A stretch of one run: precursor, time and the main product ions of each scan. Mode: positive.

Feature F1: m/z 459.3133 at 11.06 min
186.0368: 0.05
210.1111: 0.06
457.2854: 0.17
457.3491: 1.00
457.4124: 0.18
457.4742: 0.05
459.3156: 0.09

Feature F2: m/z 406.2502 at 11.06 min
165.0708: 0.02
178.0777: 0.04
179.0846: 0.02
180.0833: 0.05
181.0883: 0.03
194.0952: 0.01
196.1118: 0.21
197.1147: 0.03
390.2212: 0.04
391.2265: 0.01
406.2511: 1.00

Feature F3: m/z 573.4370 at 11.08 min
204.7987: 0.05
206.9083: 0.05
210.9987: 0.04
219.2018: 0.04
244.9705: 0.04
264.8060: 0.06
277.1843: 0.10
277.2216: 0.10
282.1318: 0.04
292.9168: 0.04
318.2280: 0.05
326.1961: 0.04
343.2047: 0.06
348.7440: 0.04
367.0670: 0.05
370.8320: 0.06
420.4709: 0.05
445.7249: 0.04
447.7543: 0.04
571.3310: 0.09
571.4832: 0.04
573.4318: 1.00

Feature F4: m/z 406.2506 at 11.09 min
153.0701: 0.01
165.0697: 0.02
167.0910: 0.01
178.0775: 0.03
179.0853: 0.02
180.0811: 0.04
181.0869: 0.03
194.0965: 0.01
195.1024: 0.01
196.1124: 0.17
197.1153: 0.03
328.2017: 0.01
390.2213: 0.04
391.2260: 0.02
406.2514: 1.00

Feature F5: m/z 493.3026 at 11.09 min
159.0876: 0.29
161.8858: 0.28
172.8657: 0.46
185.0059: 0.36
187.9464: 0.29
190.8694: 0.36
228.0526: 0.33
243.1175: 0.29
269.8164: 0.35
273.3379: 0.35
280.8566: 0.43
293.0696: 0.30
318.7974: 1.00
323.8271: 0.39
329.0559: 0.33
332.2290: 0.36
336.7936: 0.37
350.8192: 0.42
361.7922: 0.30
363.7829: 0.29
491.2583: 0.51
491.3493: 0.42

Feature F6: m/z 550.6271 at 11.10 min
145.0257: 0.05
163.1516: 0.05
165.1623: 0.04
210.0397: 0.04
221.1183: 0.04
230.0824: 0.06
298.3727: 0.05
313.1894: 0.04
320.1772: 0.04
339.2019: 0.05
366.2912: 0.04
366.4285: 0.04
369.1371: 0.04
385.1834: 0.04
409.3011: 0.05
421.2649: 0.04
462.0374: 0.07
488.3041: 0.04
506.2131: 0.05
548.5945: 0.09
550.6282: 1.00

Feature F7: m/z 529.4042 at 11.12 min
147.0824: 0.05
148.0911: 0.06
155.0793: 0.05
209.0936: 0.06
224.0434: 0.05
241.0233: 0.09
253.1346: 0.05
275.0214: 0.05
282.2802: 0.05
315.0963: 0.05
339.2118: 0.06
359.0732: 0.05
363.2966: 0.05
383.7351: 0.06
397.2321: 0.06
433.2440: 0.07
457.3500: 0.06
486.4109: 0.05
527.2697: 0.07
527.3477: 0.05
527.3802: 0.06
529.4061: 1.00

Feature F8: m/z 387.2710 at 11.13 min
145.0802: 0.09
161.0605: 0.13
164.9806: 0.09
177.1710: 0.09
181.0222: 0.10
194.1079: 0.08
195.0637: 0.11
201.9413: 0.30
203.0449: 0.09
204.0825: 0.10
205.0257: 0.10
207.0559: 0.08
208.0878: 0.11
213.0462: 0.12
221.0185: 0.08
237.1144: 0.08
294.3150: 0.09
303.0970: 0.09
325.3359: 0.10
338.2028: 0.09
385.2894: 1.00
385.3964: 0.10

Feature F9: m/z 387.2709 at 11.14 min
150.9823: 0.04
168.9816: 0.06
172.1200: 0.09
173.1186: 0.08
174.9123: 0.05
181.1219: 0.04
200.1564: 0.04
201.9414: 0.06
203.9438: 0.05
214.1376: 0.04
289.1954: 0.05
294.3153: 0.04
324.3162: 0.05
327.9256: 0.06
345.1275: 0.04
385.2914: 1.00

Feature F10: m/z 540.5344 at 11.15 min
256.2632: 1.00
257.2634: 0.19
274.2748: 0.07
283.2653: 0.25
284.2905: 0.37
284.3450: 0.05
285.3018: 0.09
311.2948: 0.63
312.3018: 0.16
538.3375: 0.12
538.4306: 0.05
540.5394: 0.73

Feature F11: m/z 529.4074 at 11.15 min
150.9768: 0.04
151.1552: 0.05
156.9998: 0.04
157.0916: 0.05
174.0085: 0.05
198.0245: 0.04
238.0993: 0.04
238.8124: 0.04
253.2705: 0.04
262.0539: 0.04
282.2925: 0.04
290.2270: 0.04
296.2084: 0.04
300.1575: 0.04
329.3025: 0.05
401.2726: 0.04
443.8070: 0.04
445.2784: 0.04
478.3229: 0.04
527.2543: 0.06
527.4014: 0.04
529.4103: 1.00

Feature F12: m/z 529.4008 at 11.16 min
153.9928: 0.04
160.8526: 0.03
160.8886: 0.03
169.0234: 0.04
174.9509: 0.04
207.1393: 0.04
211.8251: 0.04
213.0681: 0.03
254.2457: 0.03
267.1123: 0.04
282.1378: 0.03
284.8659: 0.03
311.9979: 0.04
320.2463: 0.03
340.8830: 0.04
388.2796: 0.04
393.2496: 0.04
467.3533: 0.05
527.1825: 0.04
527.2896: 0.07
527.3858: 0.04
529.4067: 1.00

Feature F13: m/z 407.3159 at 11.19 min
145.0145: 0.09
149.0271: 0.13
152.0648: 0.15
163.0571: 0.10
165.0688: 0.23
166.0759: 0.10
166.0942: 0.10
167.0830: 0.09
178.0770: 0.37
179.0864: 0.31
179.1164: 0.12
180.0893: 0.22
181.0932: 0.30
182.0938: 0.13
196.1167: 0.95
197.1130: 0.15
199.0085: 0.09
288.1639: 0.12
293.1451: 0.11
391.2298: 0.09
391.2552: 0.09
405.2549: 1.00

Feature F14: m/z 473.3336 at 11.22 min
170.9734: 0.05
172.1161: 1.00
173.0081: 0.05
173.1154: 0.07
174.1121: 0.13
175.0119: 0.05
192.0163: 0.06
198.0231: 0.05
202.9494: 0.05
208.0744: 0.06
209.8300: 0.05
249.1445: 0.05
270.0249: 0.06
272.0185: 0.06
284.0027: 0.06
286.0419: 0.08
302.1052: 0.05
302.2507: 0.05
332.1082: 0.07
344.1482: 0.06
471.2994: 0.10
471.3593: 0.25

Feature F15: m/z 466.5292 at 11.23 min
150.9523: 0.04
152.8672: 0.03
158.0076: 0.04
163.1649: 0.04
165.1683: 0.03
165.9893: 0.06
181.1533: 0.03
201.0000: 0.03
205.0167: 0.06
219.0232: 0.05
230.0478: 0.04
239.0700: 0.04
242.0054: 0.03
242.2901: 0.04
265.8338: 0.03
292.8406: 0.03
298.3404: 0.05
314.0034: 0.03
369.2191: 0.03
446.2940: 0.04
464.3054: 0.03
466.5321: 1.00

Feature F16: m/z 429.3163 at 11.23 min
160.9901: 0.02
167.0989: 0.05
172.0232: 0.02
180.9565: 0.02
185.0815: 0.02
189.0102: 0.03
195.0345: 0.02
201.0211: 0.02
207.0607: 0.02
215.0970: 0.02
301.1610: 0.03
302.1371: 0.02
309.2743: 0.03
311.2984: 0.12
312.2941: 0.06
316.1349: 0.03
340.2202: 0.02
400.2090: 0.02
427.2472: 0.02
427.2979: 0.04
427.3358: 0.08
429.3176: 1.00

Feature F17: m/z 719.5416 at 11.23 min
155.0733: 0.25
161.1189: 0.23
164.9933: 0.27
184.0779: 1.00
209.0456: 0.22
217.9067: 0.25
305.1583: 0.25
318.2320: 0.22
321.1115: 0.26
322.8213: 0.31
324.1728: 0.32
358.9890: 0.30
369.2996: 0.23
392.8376: 0.23
416.6822: 0.30
425.2095: 0.39
436.4334: 0.25
437.1848: 0.26
471.1594: 0.23
549.8330: 0.23
565.0218: 0.29
716.5742: 0.25

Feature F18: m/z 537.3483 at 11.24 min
256.2619: 1.00
257.2736: 0.09
274.2718: 0.08
283.2643: 0.32
284.2946: 0.42
302.3021: 0.04
311.2936: 0.86
312.2918: 0.04
312.3140: 0.04
318.7972: 0.08
363.7919: 0.05
408.7802: 0.07

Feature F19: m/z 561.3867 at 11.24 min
146.9301: 0.31
153.1310: 0.32
165.0173: 0.38
174.0085: 0.33
184.0749: 0.62
199.1331: 0.41
234.1219: 0.30
242.0367: 0.38
243.1651: 0.37
247.2379: 0.34
282.2783: 1.00
307.1676: 0.43
328.0875: 0.33
331.1017: 0.34
369.2834: 0.35
414.1045: 0.43
478.3192: 0.34
505.3455: 0.31
559.3898: 0.41
559.4332: 0.66
559.5170: 0.64
559.5686: 0.31

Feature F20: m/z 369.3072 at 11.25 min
147.1171: 0.06
184.9964: 0.05
186.8914: 0.06
196.1671: 0.06
324.3272: 1.00
324.3963: 0.06
325.3256: 0.22
326.3394: 0.07

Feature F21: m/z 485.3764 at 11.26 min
146.8886: 0.07
152.9911: 0.10
153.1272: 0.07
158.9571: 0.07
169.0026: 0.07
239.1024: 0.08
253.0566: 0.07
253.0968: 0.07
271.9943: 0.07
277.0803: 0.10
277.2334: 0.15
283.2791: 0.09
295.0413: 0.08
301.0529: 0.09
316.0223: 0.07
337.1709: 0.07
396.8484: 0.09
435.1317: 0.13
442.2815: 0.08
483.2759: 0.07
483.3788: 0.14
485.3781: 1.00

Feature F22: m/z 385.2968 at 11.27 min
145.0168: 0.59
157.9888: 0.40
159.1201: 0.64
170.0341: 0.41
172.1189: 0.75
180.9391: 1.00
183.0424: 0.59
191.0232: 0.43
193.1015: 0.47
196.0305: 0.46
197.0601: 0.76
201.9344: 0.84
211.9457: 0.55
215.9722: 0.46
218.9197: 0.40
222.0929: 0.39
231.0408: 0.40
242.9364: 0.40
265.0767: 0.39
269.1028: 0.44
330.1806: 0.46
383.4308: 0.48

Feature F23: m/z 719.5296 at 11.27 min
145.9804: 0.05
169.9893: 0.08
184.0741: 0.42
185.0713: 0.09
200.0358: 0.06
206.0866: 0.08
235.8937: 0.06
236.9635: 0.06
282.2717: 0.06
291.2279: 0.05
318.2498: 0.08
334.9147: 0.06
378.7983: 0.07
421.2310: 0.06
427.2375: 0.08
437.2214: 0.07
455.1019: 0.06
485.0397: 0.05
530.2461: 0.07
575.5073: 0.07
675.8610: 0.06
719.5244: 1.00

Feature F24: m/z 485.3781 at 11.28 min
155.1199: 0.04
163.1689: 0.05
170.9955: 0.04
176.0668: 0.05
177.1024: 0.05
189.0137: 0.04
191.0637: 0.05
205.1158: 0.05
211.1283: 0.04
224.0021: 0.04
228.2286: 0.11
233.1868: 0.06
239.0318: 0.04
256.2510: 0.04
262.0282: 0.05
268.8776: 0.05
301.2683: 0.05
326.9538: 0.04
398.3255: 0.05
435.1353: 0.07
483.4409: 0.05
485.3787: 1.00

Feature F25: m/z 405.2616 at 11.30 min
149.0238: 0.10
153.0744: 0.06
154.9947: 0.06
165.0715: 0.07
166.0801: 0.08
167.0351: 0.07
178.0787: 0.16
179.0834: 0.09
180.0806: 0.38
181.0905: 0.20
182.0924: 0.09
195.0987: 0.07
196.1114: 0.68
197.1163: 0.14
221.1022: 0.08
265.1125: 0.07
284.2597: 0.10
284.2801: 0.14
293.1318: 0.09
296.1568: 0.06
390.2238: 0.12
405.2586: 1.00

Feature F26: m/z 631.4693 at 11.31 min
184.0708: 0.07
190.0247: 0.05
205.0470: 0.06
213.1079: 0.06
225.0411: 0.06
285.2338: 0.05
318.2422: 0.09
334.2375: 0.09
336.2525: 0.05
411.3529: 0.06
631.4713: 1.00

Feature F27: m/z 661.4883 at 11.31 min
157.9963: 0.05
184.0748: 0.53
185.0777: 0.03
198.0310: 0.05
221.1400: 0.04
233.1744: 0.04
279.6938: 0.04
308.2899: 0.04
309.2914: 0.04
311.2869: 0.06
328.9236: 0.03
355.2775: 0.04
356.3664: 0.03
365.2558: 0.04
378.1905: 0.04
387.1841: 0.03
438.3914: 0.04
492.3584: 0.04
588.0806: 0.03
659.4929: 0.08
659.5453: 0.04
661.4874: 1.00

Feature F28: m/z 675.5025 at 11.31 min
151.0149: 0.03
164.0184: 0.03
164.9905: 0.03
175.0235: 0.04
184.0718: 0.04
203.0000: 0.03
248.8359: 0.04
283.2992: 0.03
313.2863: 0.03
336.2298: 0.03
358.2096: 0.03
366.2332: 0.03
384.1544: 0.04
396.2911: 0.03
436.7063: 0.03
458.8853: 0.03
470.0844: 0.04
482.7175: 0.03
527.3154: 0.03
535.5038: 0.03
673.4303: 0.04
675.4957: 1.00

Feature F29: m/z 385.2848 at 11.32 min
169.0329: 0.05
172.1189: 0.13
180.9335: 0.06
184.0030: 0.05
188.9974: 0.06
190.0327: 0.04
201.9484: 0.06
202.9419: 0.04
203.9614: 0.05
208.9103: 0.06
211.9340: 0.08
212.9342: 0.04
221.0104: 0.06
235.8899: 0.04
268.2638: 0.05
295.3192: 0.07
304.1297: 0.04
324.3276: 0.04
324.3607: 0.05
383.2915: 0.05
383.3209: 0.06
385.2900: 1.00

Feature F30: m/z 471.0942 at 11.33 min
172.1169: 1.00
173.1185: 0.12
174.1153: 0.05
185.0288: 0.04
190.0199: 0.04
202.0430: 0.04
257.2477: 0.05
286.0406: 0.08
286.8184: 0.05
288.0276: 0.06
298.1567: 0.05
302.2471: 0.05
315.0886: 0.04
340.2019: 0.04
396.3016: 0.04
400.8711: 0.05
446.4349: 0.06
469.1068: 0.09
469.2352: 0.04
469.2842: 0.07
469.3482: 0.08
469.4383: 0.06

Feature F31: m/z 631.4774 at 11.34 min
149.0404: 0.03
155.1466: 0.04
167.0900: 0.04
184.0296: 0.04
210.0170: 0.03
210.1158: 0.04
211.1095: 0.04
223.0550: 0.06
227.0398: 0.06
281.0344: 0.04
292.2355: 0.03
294.0113: 0.04
334.3192: 0.05
336.2714: 0.04
356.0709: 0.06
364.2825: 0.04
377.3465: 0.04
382.7282: 0.04
502.3341: 0.06
517.4127: 0.05
622.7750: 0.05
631.4783: 1.00

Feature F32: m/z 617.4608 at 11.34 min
146.0788: 0.06
151.9904: 0.05
169.0064: 0.05
172.1224: 0.11
176.9870: 0.05
191.0501: 0.05
198.0536: 0.05
220.8808: 0.06
233.1912: 0.05
237.1273: 0.06
237.8713: 0.05
261.0139: 0.06
307.3142: 0.06
318.2410: 0.10
319.2459: 0.06
349.9807: 0.05
359.2111: 0.05
370.2481: 0.07
417.2454: 0.05
598.4537: 0.06
615.2833: 0.08
617.4529: 1.00

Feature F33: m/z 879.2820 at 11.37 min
172.1173: 0.18
471.1030: 1.00
472.1074: 0.17
473.1031: 0.58
474.1062: 0.08

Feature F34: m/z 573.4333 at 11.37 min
154.0630: 0.03
161.0659: 0.03
161.1433: 0.03
165.0847: 0.03
170.9976: 0.03
174.1296: 0.03
184.0157: 0.03
185.0082: 0.03
227.0774: 0.04
249.0985: 0.03
251.0716: 0.03
287.0060: 0.04
307.1803: 0.03
318.2353: 0.04
407.3484: 0.04
436.4631: 0.03
461.3520: 0.03
502.4600: 0.12
504.9420: 0.03
571.4548: 0.04
571.8967: 0.04
573.4271: 1.00

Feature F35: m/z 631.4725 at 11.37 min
216.0424: 0.03
226.0387: 0.02
257.0702: 0.02
282.2863: 0.03
291.2308: 0.02
300.0647: 0.02
329.9014: 0.03
334.0889: 0.03
336.2591: 0.03
341.2090: 0.02
372.0983: 0.03
372.9159: 0.02
377.2608: 0.03
377.2960: 0.03
383.3478: 0.03
400.8881: 0.03
403.2932: 0.02
406.2357: 0.02
447.2988: 0.03
506.1985: 0.02
518.4230: 0.02
631.4766: 1.00

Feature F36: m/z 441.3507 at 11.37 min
144.9980: 0.49
148.0061: 0.71
148.9172: 0.52
152.9892: 0.60
165.0145: 0.56
165.0401: 0.97
167.0261: 0.91
174.9300: 0.77
181.0861: 0.57
191.1117: 0.57
198.0156: 0.63
212.0786: 0.68
216.0564: 0.99
228.8219: 0.57
238.0172: 0.64
241.8299: 0.64
313.7664: 0.69
315.2008: 0.53
325.2722: 0.61
336.1745: 1.00
423.1623: 0.53
423.4043: 0.64

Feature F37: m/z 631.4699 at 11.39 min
169.0672: 0.03
177.1191: 0.03
187.0178: 0.05
210.0498: 0.04
217.0632: 0.03
244.0455: 0.03
282.2506: 0.03
299.0640: 0.04
306.0634: 0.03
319.2370: 0.03
325.1470: 0.03
334.2838: 0.03
336.2596: 0.03
366.2011: 0.03
368.1994: 0.03
377.2633: 0.03
459.2797: 0.04
547.3829: 0.03
598.3998: 0.03
628.4424: 0.03
629.4713: 0.03
631.4712: 1.00

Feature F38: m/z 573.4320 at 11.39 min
146.9983: 0.05
158.9776: 0.05
169.0415: 0.05
172.1164: 0.10
173.0515: 0.06
173.0735: 0.05
177.1237: 0.05
223.1516: 0.06
226.9571: 0.07
233.1971: 0.06
242.9319: 0.05
261.0208: 0.06
271.0725: 0.06
277.2258: 0.07
342.2603: 0.06
360.0515: 0.05
447.9456: 0.05
502.4435: 0.10
502.4767: 0.08
571.2956: 0.08
571.4216: 0.06
573.4316: 1.00

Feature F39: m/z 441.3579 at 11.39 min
149.0307: 0.04
158.1746: 0.03
165.0932: 0.04
167.0023: 0.05
169.1214: 0.03
170.0133: 0.03
174.9679: 0.04
183.0366: 0.03
185.8370: 0.03
188.0316: 0.03
203.0267: 0.03
219.1675: 0.05
220.1843: 0.04
238.0076: 0.05
261.1122: 0.03
280.0334: 0.04
313.1563: 0.03
315.1210: 0.03
337.1228: 0.03
439.2088: 0.06
439.3236: 0.04
441.3535: 1.00

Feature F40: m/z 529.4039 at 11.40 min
145.0975: 0.02
145.9639: 0.03
152.9927: 0.02
159.9762: 0.03
171.0931: 0.02
180.8776: 0.04
181.9523: 0.02
183.9931: 0.02
212.0540: 0.03
234.1612: 0.03
277.2210: 0.02
309.8656: 0.02
320.2508: 0.02
326.0059: 0.03
364.9382: 0.02
413.2571: 0.02
423.3253: 0.02
439.2084: 0.03
459.3288: 0.03
481.1924: 0.02
527.3765: 0.03
529.4075: 1.00

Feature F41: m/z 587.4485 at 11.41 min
146.0644: 0.04
161.9882: 0.02
165.0234: 0.04
172.1144: 0.03
174.9938: 0.03
182.9010: 0.02
218.0926: 0.03
246.0394: 0.02
294.1799: 0.04
301.0934: 0.03
303.2089: 0.02
313.2209: 0.02
313.2952: 0.03
330.8192: 0.03
354.1951: 0.02
359.2467: 0.04
415.2462: 0.03
444.0879: 0.03
468.0967: 0.03
507.1777: 0.03
564.3152: 0.03
587.4413: 1.00

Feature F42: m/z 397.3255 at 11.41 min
146.0230: 0.09
149.1076: 0.09
155.9911: 0.09
161.0038: 0.15
163.0119: 0.09
167.0144: 0.09
169.0453: 0.10
170.9755: 0.12
175.0052: 0.09
175.0436: 0.13
176.9985: 0.09
187.0110: 0.10
187.0590: 0.10
189.0075: 0.14
194.0637: 0.09
200.0827: 0.09
203.0294: 0.12
205.0263: 0.19
208.0376: 0.08
275.2534: 0.12
338.2834: 0.09
397.3285: 1.00

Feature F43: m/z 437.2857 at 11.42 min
150.9749: 0.53
151.0186: 0.69
157.0829: 0.73
158.0083: 0.61
160.0008: 0.81
163.9716: 0.64
164.0185: 0.71
168.8786: 0.66
178.9987: 0.58
185.0062: 1.00
189.1922: 0.55
203.0271: 0.91
204.0339: 0.60
223.0345: 0.56
254.1144: 0.55
256.2732: 0.73
257.2059: 0.65
299.2164: 0.91
300.2322: 0.68
310.9108: 0.55
339.1916: 0.74
435.3559: 0.77

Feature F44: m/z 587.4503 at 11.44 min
171.0031: 0.03
172.0881: 0.03
181.0405: 0.03
184.0715: 0.02
185.9079: 0.02
189.0876: 0.03
191.0164: 0.03
201.0186: 0.03
214.1539: 0.03
229.1884: 0.04
232.0298: 0.03
259.0783: 0.02
281.2859: 0.02
290.2241: 0.05
351.1868: 0.03
352.7133: 0.02
367.2094: 0.03
380.7121: 0.02
385.8574: 0.03
414.8094: 0.03
470.2783: 0.02
587.4465: 1.00

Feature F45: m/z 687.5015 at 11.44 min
155.0098: 0.05
163.1644: 0.07
175.0649: 0.05
182.0116: 0.05
182.0397: 0.05
184.0834: 0.12
217.0506: 0.05
229.0283: 0.05
267.0654: 0.05
303.1573: 0.06
313.2792: 0.05
477.3946: 0.06
510.2798: 0.06
519.2714: 0.06
554.3549: 0.05
654.3857: 0.06
684.4442: 0.04
684.9495: 0.05
685.4170: 0.08
685.4690: 0.05
685.9186: 0.04
687.4974: 1.00

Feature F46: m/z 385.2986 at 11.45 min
153.9953: 0.80
155.0286: 0.51
155.0939: 0.60
170.0105: 0.63
172.1170: 0.89
192.0948: 0.53
201.0251: 0.60
201.9621: 0.53
206.9877: 0.69
221.2512: 0.59
324.3185: 0.59
325.3289: 0.52
338.3835: 0.69
383.3115: 1.00

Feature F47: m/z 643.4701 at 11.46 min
144.9984: 0.04
163.1402: 0.04
179.9886: 0.05
210.1220: 0.04
217.0716: 0.04
252.1249: 0.04
255.1065: 0.04
261.2379: 0.05
273.1064: 0.05
332.2211: 0.04
338.2007: 0.05
355.1679: 0.04
366.9153: 0.04
374.0240: 0.04
378.2898: 0.05
379.9976: 0.05
542.6623: 0.04
640.9098: 0.06
641.3748: 0.07
641.4146: 0.06
641.5366: 0.04
643.4775: 1.00

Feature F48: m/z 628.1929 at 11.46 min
149.0464: 0.13
151.0202: 0.16
209.0087: 0.20
223.0640: 0.44
225.0456: 0.71
227.0351: 0.15
250.9677: 0.13
267.0042: 0.18
268.9736: 0.14
269.9773: 0.12
285.0195: 0.20
299.0495: 0.20
341.0122: 0.25
355.0709: 1.00
356.0707: 0.38
357.0798: 0.14
359.0407: 0.18
360.0373: 0.13
371.0993: 0.17
625.3971: 0.41
626.3894: 0.34
626.4826: 0.17

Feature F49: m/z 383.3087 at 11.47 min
144.9494: 1.00
148.9947: 0.54
151.0060: 0.51
152.9745: 0.50
155.0148: 0.65
157.0426: 0.62
160.0010: 0.41
165.0110: 0.67
165.1617: 0.50
166.0228: 0.48
169.0481: 0.60
174.0136: 0.95
184.0821: 0.51
193.0644: 0.73
195.0081: 0.47
200.0750: 0.49
201.2432: 0.46
214.1608: 0.52
225.0078: 0.52
237.0383: 0.61
329.3494: 0.42
368.4027: 0.48

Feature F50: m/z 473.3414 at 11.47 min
172.1156: 1.00
173.1194: 0.14
174.1101: 0.06
471.1170: 0.04
473.3418: 0.89

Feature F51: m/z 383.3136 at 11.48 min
157.0130: 0.55
158.0068: 0.68
158.0218: 0.59
162.9750: 0.73
165.0873: 0.55
172.1152: 0.65
175.0432: 0.67
181.1577: 0.61
181.9740: 0.58
184.0054: 0.94
189.0383: 0.70
193.0152: 0.55
198.0421: 0.65
205.0466: 0.55
215.9552: 0.56
242.0569: 0.77
257.1299: 0.62
322.3228: 1.00
338.2885: 0.71
351.2038: 0.65
363.2081: 0.79
366.3709: 0.70

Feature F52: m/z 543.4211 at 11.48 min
159.1073: 0.04
164.0384: 0.04
189.0335: 0.04
256.2666: 0.09
257.2636: 0.05
272.0832: 0.06
272.9260: 0.03
284.2758: 0.05
297.8632: 0.04
301.0534: 0.04
304.0684: 0.05
311.2964: 0.08
312.2938: 0.04
322.0735: 0.04
334.0769: 0.04
351.2175: 0.04
353.1808: 0.05
457.2030: 0.04
541.3488: 0.05
541.4582: 0.04
541.5405: 0.04
543.4225: 1.00

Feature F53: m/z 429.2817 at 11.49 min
152.9696: 0.17
153.9981: 0.18
163.0111: 0.15
171.0127: 0.18
174.0045: 0.13
183.0588: 0.15
184.0005: 0.16
186.0098: 0.18
189.0181: 0.29
191.0735: 0.15
217.0258: 0.17
234.9338: 0.14
256.2575: 0.16
268.1674: 0.14
301.1451: 0.23
311.2996: 1.00
312.3100: 0.19
312.3723: 0.17
315.1165: 0.35
317.1277: 0.14
387.1323: 0.14
427.3274: 0.53

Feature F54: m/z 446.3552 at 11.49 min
145.0193: 0.17
154.1219: 0.17
156.0712: 0.16
157.1288: 0.19
167.9972: 1.00
168.9947: 0.31
173.0996: 0.19
183.1958: 0.22
205.0396: 0.21
219.0397: 0.17
220.0415: 0.17
240.2504: 0.17
302.2402: 0.26
310.2620: 0.19
315.1416: 0.16
324.3208: 0.19
325.2891: 0.18
337.1502: 0.23
361.0582: 0.16
401.1437: 0.20
444.3419: 0.26
446.3490: 0.17

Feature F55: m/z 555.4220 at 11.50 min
156.9764: 0.01
173.1208: 0.01
184.9852: 0.01
256.2582: 0.01
262.1434: 0.01
278.1663: 0.01
283.2593: 0.01
289.3356: 0.01
300.0975: 0.01
311.1245: 0.01
313.9015: 0.01
318.0267: 0.01
318.2371: 0.01
331.7162: 0.01
337.1886: 0.01
483.9589: 0.01
488.7106: 0.01
552.6091: 0.02
553.3170: 0.04
553.3591: 0.02
553.4144: 0.02
555.4229: 1.00

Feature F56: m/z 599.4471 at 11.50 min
177.1151: 0.02
184.0228: 0.02
196.0771: 0.02
211.1116: 0.02
216.1345: 0.02
243.8907: 0.02
265.0387: 0.02
266.0695: 0.02
282.2789: 0.02
284.2549: 0.02
285.2394: 0.02
297.9189: 0.02
303.1613: 0.02
310.1617: 0.02
311.2951: 0.03
317.2163: 0.03
358.0545: 0.02
438.1967: 0.02
506.3697: 0.02
597.3294: 0.02
597.3782: 0.03
599.4484: 1.00

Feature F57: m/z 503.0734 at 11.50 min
165.0775: 0.06
166.9958: 0.05
169.9670: 0.06
172.1153: 1.00
173.1182: 0.11
173.1493: 0.05
174.1173: 0.06
179.8864: 0.05
181.0311: 0.04
184.1185: 0.05
204.0864: 0.04
210.1075: 0.09
230.0534: 0.06
236.9401: 0.05
244.0594: 0.08
245.9323: 0.05
263.1736: 0.06
265.2388: 0.06
298.0143: 0.04
412.2741: 0.04
442.2658: 0.06
501.3761: 0.97

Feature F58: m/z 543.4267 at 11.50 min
154.0401: 0.28
178.1130: 0.27
241.0582: 0.27
246.9302: 0.27
256.2655: 0.50
257.2654: 0.70
258.2735: 0.27
271.0152: 0.28
284.2873: 0.33
284.3212: 0.32
285.2899: 0.36
286.1056: 0.30
303.0850: 0.29
311.2941: 0.28
312.2964: 0.56
312.3508: 0.27
359.3260: 0.32
438.3277: 0.28
459.8394: 0.28
535.9667: 0.28
540.5345: 0.28
541.5312: 1.00

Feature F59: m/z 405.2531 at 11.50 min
165.0725: 0.04
176.0620: 0.04
178.0938: 0.10
179.0951: 0.06
180.0869: 0.14
181.0854: 0.07
181.1005: 0.09
182.0889: 0.05
196.1134: 0.16
197.0594: 0.06
197.1056: 0.04
281.0818: 0.04
283.0851: 0.04
283.1116: 0.04
283.2645: 0.05
284.2604: 0.07
293.1242: 0.05
293.1505: 0.04
300.1200: 0.04
315.7881: 0.04
387.1919: 0.05
405.2584: 1.00

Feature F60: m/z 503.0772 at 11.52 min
172.1149: 1.00
173.1254: 0.05
227.9895: 0.05
439.1218: 0.04
501.3699: 0.38

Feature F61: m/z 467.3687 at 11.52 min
149.1315: 0.01
155.9769: 0.01
167.0356: 0.02
171.0112: 0.02
172.1139: 0.16
173.1256: 0.02
175.1455: 0.02
197.0538: 0.02
202.1621: 0.01
208.0812: 0.01
208.8797: 0.01
211.1308: 0.01
214.0016: 0.01
221.0062: 0.01
235.0087: 0.01
268.0251: 0.01
320.2839: 0.01
334.3223: 0.01
422.2520: 0.01
425.3115: 0.02
465.4535: 0.02
467.3692: 1.00

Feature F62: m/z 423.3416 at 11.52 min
155.9909: 0.08
157.0195: 0.08
158.9876: 0.07
160.9846: 0.09
164.9909: 0.08
174.0158: 0.06
174.9868: 0.07
183.0537: 0.08
184.0331: 0.09
188.0294: 0.15
195.0688: 0.08
228.9696: 0.09
275.9807: 0.08
277.2253: 0.07
281.1293: 0.13
284.3110: 0.08
293.9050: 0.09
321.1662: 0.07
339.1973: 0.07
417.3076: 0.09
421.2372: 0.08
423.3412: 1.00

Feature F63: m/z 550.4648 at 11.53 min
155.1452: 0.55
157.9922: 0.58
159.1141: 0.64
177.1279: 0.58
189.0871: 0.56
190.9849: 0.57
195.1201: 0.61
196.1787: 0.59
201.1094: 0.59
230.1850: 0.67
239.1363: 0.62
246.1521: 0.52
268.1788: 0.50
282.2812: 0.58
298.3400: 1.00
322.2780: 0.58
349.7519: 0.56
353.2624: 0.67
357.2903: 0.50
418.2675: 0.55
422.0751: 0.59
517.4584: 0.64

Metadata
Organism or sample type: Pseudomonas psychrophila
Sample: medium: 10% cheese curd agar; extract: acetonitrile; strain: JB418; method: Bruker compact qTOF, 90% methanol
Title: 20200311 Pseudomonas psychrophila sp JB418 MS2
MassIVE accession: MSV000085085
